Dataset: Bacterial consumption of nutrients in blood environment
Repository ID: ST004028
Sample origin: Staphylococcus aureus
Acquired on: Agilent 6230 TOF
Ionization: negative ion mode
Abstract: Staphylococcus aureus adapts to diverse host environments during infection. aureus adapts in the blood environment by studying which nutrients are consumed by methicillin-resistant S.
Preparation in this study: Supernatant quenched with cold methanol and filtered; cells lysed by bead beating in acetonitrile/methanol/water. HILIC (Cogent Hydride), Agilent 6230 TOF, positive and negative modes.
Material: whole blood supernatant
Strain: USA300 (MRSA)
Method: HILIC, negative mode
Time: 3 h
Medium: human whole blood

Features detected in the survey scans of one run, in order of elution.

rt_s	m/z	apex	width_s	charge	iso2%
737	173.829	2.0e4	19	-	-
737	616.836	1.3e4	37	1	-
737	392.894	1.2e4	71	-	-
737	273.959	9.6e3	31	-	-
737	532.870	9.3e3	32	-	-
737	554.858	8.6e3	46	-	-
737	684.810	6.1e3	44	-	-
738	176.827	3.5e4	27	-	-
738	144.920	2.1e4	13	-	-
738	173.831	2.0e4	25	-	-
739	258.935	1.4e4	7	-	-
739	306.928	1.2e4	7	-	-
739	111.861	8.0e3	16	-	-
740	636.819	7.1e3	21	-	-
740	638.820	6.3e3	44	-	-
741	632.816	1.6e4	38	1	-
741	694.789	9.3e3	37	-	-
742	548.849	1.9e4	35	1	38
742	538.832	1.5e4	32	1	28
742	606.817	1.4e4	43	-	-
742	294.885	1.3e4	41	-	-
742	420.892	1.0e4	38	-	-
742	435.875	6.9e3	24	-	-
743	564.829	2.2e4	33	1	-
743	250.847	1.3e4	22	-	-
743	388.878	9.3e3	31	-	-
743	328.878	7.9e3	10	-	-
744	140.866	2.5e4	26	-	-
744	248.849	1.9e4	11	-	-
744	246.851	1.6e4	28	-	-
744	408.873	1.3e4	34	-	-
744	1021.624	1.1e4	11	-	-
744	678.805	7.7e3	43	1	-
744	554.848	6.7e3	10	-	-
745	188.892	3.4e4	18	-	-
745	190.893	2.9e4	5	-	-
745	192.891	2.0e4	6	-	-
745	146.901	1.1e4	15	-	-
745	198.923	1.0e4	15	-	-
745	1022.649	9.4e3	8	-	-
745	668.791	9.1e3	36	1	-
745	326.755	9.0e3	7	-	-
745	148.898	8.3e3	10	-	-
745	302.875	8.1e3	9	-	-
745	200.919	7.7e3	14	-	-
745	146.964	6.3e3	6	-	-
746	175.960	1.8e4	57	-	-
746	306.923	1.2e4	6	-	-
746	652.807	1.0e4	38	-	-
746	186.855	9.7e3	30	-	-
746	648.798	7.5e3	50	-	-
746	324.758	7.4e3	13	-	-
746	328.753	6.5e3	6	-	-
748	736.774	7.9e3	43	-	-
748	762.772	7.3e3	44	-	-
749	424.887	6.3e3	13	-	-
751	438.868	6.3e3	33	-	-
753	502.858	2.8e4	41	-	-
753	700.799	7.4e3	43	-	-
753	320.884	7.3e3	8	-	-
754	720.791	7.4e3	44	-	-
755	388.883	9.2e3	9	-	-
755	674.801	9.2e3	54	-	-
755	516.853	6.4e3	24	-	-
755	508.866	6.3e3	30	-	-
756	330.915	6.5e3	10	-	-
757	656.870	8.5e3	10	-	-
760	386.896	1.3e4	41	-	-
760	412.892	1.2e4	43	-	-
760	262.941	8.1e3	6	-	-
760	586.824	7.4e3	55	-	-
761	570.843	1.3e4	55	-	-
761	408.881	8.2e3	5	-	-
761	528.859	6.1e3	26	-	-
762	396.910	6.9e3	20	-	-
762	542.844	6.7e3	50	-	-
762	574.831	6.2e3	26	-	-
763	136.987	1.2e4	33	-	-
764	110.984	1.7e4	30	-	-
764	184.951	8.1e3	14	-	-
764	257.950	8.0e3	23	-	-
764	294.945	7.2e3	19	-	-
765	258.940	1.5e4	6	-	-
765	350.921	1.2e4	32	-	-
765	480.873	6.4e3	30	-	-
766	440.886	1.4e4	74	-	-
766	168.955	1.0e4	20	-	-
766	508.869	8.0e3	11	-	-
766	482.871	7.8e3	20	-	-
766	352.915	6.1e3	4	-	-
767	216.955	3.6e4	28	-	-
767	205.957	1.1e4	43	-	-
767	612.829	8.5e3	22	-	-
767	424.893	7.7e3	30	-	-
767	616.821	7.2e3	15	-	-
767	512.850	6.7e3	25	-	-
767	234.944	6.2e3	14	-	-
767	233.952	6.1e3	38	-	-
768	190.952	2.0e4	21	-	-
768	470.874	6.3e3	16	-	-
769	178.969	3.6e4	10	-	-
769	220.962	1.9e4	41	-	-
769	258.936	1.5e4	34	-	-
769	186.964	1.0e4	24	-	-
769	378.139	1.0e4	9	-	-
769	189.960	9.4e3	26	-	-
769	376.899	7.1e3	29	-	-
769	366.919	6.4e3	11	-	-
769	84.985	6.3e3	26	-	-
770	231.955	2.9e4	29	-	-
770	215.961	2.2e4	25	-	-
770	162.961	1.5e4	27	-	-
770	388.898	1.2e4	9	-	-
770	268.937	1.1e4	31	-	-
770	184.949	9.6e3	19	-	-
770	544.844	9.5e3	57	-	-
770	182.977	8.9e3	28	-	-
770	241.956	7.5e3	19	-	-
770	398.895	6.7e3	8	-	-
770	524.840	6.7e3	8	-	-
770	612.823	6.5e3	9	-	-
770	554.848	6.4e3	8	-	-
770	299.937	6.2e3	15	-	-
771	249.952	2.3e4	11	-	-
771	334.921	2.0e4	66	-	-
771	262.947	8.7e3	11	-	-
771	360.914	7.5e3	16	-	-
772	346.906	9.9e3	36	-	-
772	246.944	7.8e3	8	-	-
772	396.903	7.3e3	12	-	-
773	408.883	7.5e3	15	-	-
773	370.913	6.8e3	30	-	-
773	278.950	6.4e3	5	-	-
773	428.881	6.3e3	24	-	-
774	306.935	3.2e4	32	1	57
774	171.834	1.1e4	15	-	-
774	402.895	1.0e4	19	-	-
774	283.937	9.1e3	35	-	-
774	528.851	6.6e3	13	-	-
774	558.830	6.4e3	23	-	-
774	289.936	6.3e3	7	-	-
775	358.922	9.9e3	38	-	-
775	136.997	7.8e3	6	-	-
775	296.936	7.3e3	17	-	-
775	250.849	6.4e3	22	-	-
776	959.991	7.2e3	19	-	-
776	554.838	6.3e3	11	-	-
776	590.828	6.1e3	14	-	-
777	254.940	3.7e4	30	-	-
777	324.927	1.7e4	49	-	-
777	416.881	6.8e3	21	-	-
777	456.864	6.5e3	117	-	-
777	444.872	6.1e3	40	-	-
778	164.835	1.9e4	20	-	-
779	239.943	9.0e3	21	-	-
779	460.874	7.5e3	65	-	-
780	318.920	1.1e4	50	-	-
780	342.926	1.0e4	37	-	-
780	382.897	6.2e3	69	-	-
781	340.925	1.6e4	53	-	-
781	544.837	8.2e3	52	-	-
781	223.949	7.1e3	39	-	-
781	252.947	7.1e3	18	-	-
781	246.940	7.0e3	22	-	-
781	315.925	6.6e3	27	-	-
781	522.842	6.3e3	15	-	-
781	320.913	6.2e3	18	-	-
782	410.893	9.1e3	25	-	-
782	275.947	7.1e3	33	-	-
783	250.946	3.0e4	40	-	-
783	316.929	2.7e4	40	-	-
783	414.887	1.1e4	48	-	-
784	300.923	2.6e4	51	1	-
784	178.960	2.1e4	14	-	-
784	224.944	1.7e4	32	-	-
784	276.946	1.1e4	31	-	-
784	299.933	1.1e4	30	-	-
784	326.918	1.0e4	51	-	-
785	110.991	7.8e3	12	-	-
785	398.892	7.3e3	24	-	-
785	186.961	7.0e3	8	-	-
786	362.918	8.8e3	18	-	-
786	136.864	8.6e3	25	-	-
787	302.919	8.4e3	21	-	-
787	1035.810	8.2e3	9	-	-
787	262.933	7.5e3	7	-	-
787	474.860	7.1e3	32	-	-
789	376.906	7.2e3	13	-	-
789	416.899	7.0e3	129	-	-
790	235.032	6.5e3	15	-	-
791	366.915	6.6e3	36	-	-
792	252.945	7.9e3	9	-	-
792	508.861	6.2e3	14	-	-
793	212.964	2.1e4	156	-	-
794	302.915	7.0e3	8	-	-
794	283.939	6.2e3	21	-	-
795	1037.981	1.2e4	9	-	-
795	410.895	7.4e3	8	-	-
796	376.904	6.4e3	53	-	-
797	374.908	7.5e3	92	-	-
